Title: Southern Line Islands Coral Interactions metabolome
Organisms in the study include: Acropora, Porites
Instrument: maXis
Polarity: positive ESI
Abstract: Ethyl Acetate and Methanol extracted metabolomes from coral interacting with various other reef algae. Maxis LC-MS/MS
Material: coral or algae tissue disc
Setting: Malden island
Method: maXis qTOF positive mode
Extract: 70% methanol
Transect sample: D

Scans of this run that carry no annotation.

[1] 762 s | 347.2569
* 134.0327=73
* 135.1109=76
* 165.0874=70
* 232.1077=76
* 235.1362=81
* 247.1658=70
* 259.1639=76
* 270.1591=75
* 288.1368=100
* 345.2296=78

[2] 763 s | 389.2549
* 124.0860=6
* 133.0254=6
* 212.9852=7
* 234.1469=6
* 331.1972=8
* 331.2586=7
* 360.6752=6
* 387.1992=7
* 387.2331=19
* 389.2511=100

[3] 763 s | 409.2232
* 123.0418=38
* 164.9494=41
* 179.0628=38
* 180.9480=40
* 181.0846=77
* 207.1367=42
* 237.1103=65
* 251.1210=48
* 277.1391=62
* 407.2370=100

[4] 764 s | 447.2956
* 137.0658=6
* 219.1727=6
* 223.1298=6
* 333.1942=6
* 389.1881=9
* 445.2505=17
* 445.2887=8
* 445.3276=12
* 445.3621=20
* 447.2914=100

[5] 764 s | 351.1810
* 95.0972=38
* 107.0823=33
* 135.0784=33
* 137.0588=33
* 203.1075=39
* 219.0961=35
* 223.1031=35
* 237.1500=34
* 278.1270=39
* 349.1776=100

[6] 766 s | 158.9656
* 57.0836=47
* 104.0522=52
* 132.0656=40
* 144.0788=42
* 145.0743=100
* 146.0805=38
* 147.0901=12
* 157.0835=49

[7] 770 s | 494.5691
* 158.9645=19
* 165.0911=9
* 193.0796=11
* 226.9572=13
* 237.1101=7
* 254.2900=9
* 274.1753=7
* 491.2746=8
* 492.3500=11
* 494.5662=100

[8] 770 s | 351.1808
* 112.0530=51
* 179.0710=53
* 213.1279=55
* 215.0219=53
* 237.1168=50
* 239.0269=48
* 247.2007=51
* 291.1574=74
* 331.2012=50
* 349.1858=100

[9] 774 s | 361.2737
* 123.0419=30
* 123.9709=27
* 158.9637=100
* 231.0571=28
* 263.1945=29
* 305.1656=30
* 345.2021=34
* 359.1836=28
* 359.1971=27
* 359.2125=40

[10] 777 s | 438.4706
* 186.1836=36
* 214.2144=20
* 237.1060=6
* 242.2489=9
* 267.0991=7
* 301.1762=8
* 377.2929=8
* 436.2441=8
* 436.3100=12
* 438.4655=100

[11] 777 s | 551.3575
* 226.9472=66
* 254.2886=60
* 282.3112=59
* 335.1835=52
* 417.3694=56
* 508.5395=100
* 548.3633=68
* 548.5839=54
* 549.3156=52
* 549.3575=93

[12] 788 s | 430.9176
* 158.9627=100
* 226.9487=27
* 259.1653=7
* 273.1620=9
* 360.1965=8
* 363.2133=9
* 371.2149=12
* 389.2366=7
* 429.2578=13
* 429.3023=11

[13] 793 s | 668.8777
* 226.9515=100
* 294.9340=31
* 345.2114=23
* 362.9304=67
* 378.9008=31
* 430.9124=33
* 498.8960=23
* 566.8796=34
* 638.4328=21
* 665.4360=23

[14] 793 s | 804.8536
* 158.9632=49
* 226.9519=100
* 294.9380=37
* 362.9310=38
* 394.8730=41
* 498.9087=45
* 522.5931=66
* 566.8853=37
* 634.8923=42
* 770.8525=46

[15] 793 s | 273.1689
* 111.0462=35
* 149.9105=58
* 157.1006=34
* 170.0807=32
* 171.1049=28
* 191.9452=35
* 199.8083=32
* 211.1362=36
* 221.9306=30
* 273.1717=100

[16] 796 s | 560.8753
* 137.9130=79
* 189.1100=69
* 234.1590=100
* 259.8083=75
* 288.9312=76
* 352.0900=80
* 418.9246=83
* 439.3235=77
* 498.4937=86
* 531.2449=76

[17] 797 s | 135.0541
* 97.9915=29
* 106.0675=46
* 107.0700=34
* 120.0843=100
* 121.0455=50
* 121.0886=70
* 122.0945=30

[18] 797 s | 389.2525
* 147.1190=45
* 177.0712=42
* 204.9359=47
* 211.0699=47
* 214.9186=46
* 214.9828=42
* 232.9259=57
* 286.0734=42
* 363.2013=50
* 389.2537=100

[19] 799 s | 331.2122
* 158.9261=70
* 197.1138=48
* 206.8606=48
* 206.9637=56
* 209.8801=53
* 236.9052=48
* 239.7904=52
* 242.8637=57
* 306.8925=54
* 331.2119=100

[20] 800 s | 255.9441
* 137.9691=49
* 143.9542=50
* 150.9210=48
* 158.9255=100
* 160.0604=68
* 174.9006=49
* 194.9513=48
* 204.9325=90
* 214.9170=85
* 234.9637=61

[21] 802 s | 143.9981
* 97.9954=27
* 104.0117=36
* 115.0581=31
* 121.9664=100
* 122.9712=26
* 123.9620=23
* 131.9595=50

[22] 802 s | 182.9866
* 97.9678=34
* 98.9790=34
* 101.9513=75
* 114.9556=34
* 116.9724=100
* 118.9416=32
* 120.9294=42
* 121.9537=34
* 149.9836=34
* 179.0016=39

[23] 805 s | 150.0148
* 90.9057=32
* 107.0742=41
* 118.0469=38
* 119.0567=46
* 133.0808=100
* 134.0943=44
* 135.0972=29
* 138.9341=22

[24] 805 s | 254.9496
* 107.9782=46
* 112.9522=41
* 123.1192=49
* 137.0939=40
* 165.9018=100
* 181.9482=42
* 183.9132=38
* 198.9344=43
* 234.9579=38
* 238.2520=48

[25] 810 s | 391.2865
* 135.0520=40
* 149.0219=100
* 159.1177=42
* 214.8571=36
* 218.9019=35
* 278.1435=42
* 285.8509=38
* 298.8566=36
* 322.9009=41
* 389.1885=47

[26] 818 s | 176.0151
* 87.9397=73
* 98.8879=74
* 101.9493=58
* 111.9728=53
* 116.9293=65
* 120.9425=68
* 124.9745=77
* 134.9953=77
* 138.9525=100
* 156.9709=56

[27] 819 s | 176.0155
* 87.9397=83
* 90.9474=96
* 96.9951=79
* 107.0865=73
* 132.9635=100
* 138.9533=79
* 140.9494=75
* 147.1140=79
* 156.9616=96
* 170.9617=100

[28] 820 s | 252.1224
* 132.9589=42
* 158.9269=40
* 166.1223=41
* 166.9647=39
* 186.9268=46
* 198.9299=79
* 203.9397=42
* 216.9365=100
* 217.9283=42
* 234.9503=82

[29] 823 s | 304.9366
* 190.8683=39
* 194.9206=35
* 208.9869=42
* 212.9183=34
* 227.8861=39
* 245.8953=40
* 258.1046=41
* 263.9033=100
* 276.1985=39
* 283.9190=46

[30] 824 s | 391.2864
* 149.0220=100
* 263.1876=51
* 269.9072=60
* 271.9120=70
* 284.9260=48
* 290.1198=64
* 304.9461=55
* 305.0399=46
* 316.8776=43
* 389.2530=61

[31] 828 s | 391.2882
* 149.0236=100
* 162.8956=32
* 218.8694=40
* 309.1592=47
* 310.8939=44
* 318.8365=35
* 331.2115=34
* 352.3776=40
* 389.2473=45
* 389.3022=35

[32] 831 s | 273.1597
* 109.8913=17
* 138.9574=39
* 152.9437=51
* 154.9353=35
* 159.1227=23
* 160.1310=45
* 196.9126=48
* 198.9306=74
* 216.9443=100
* 226.9547=49
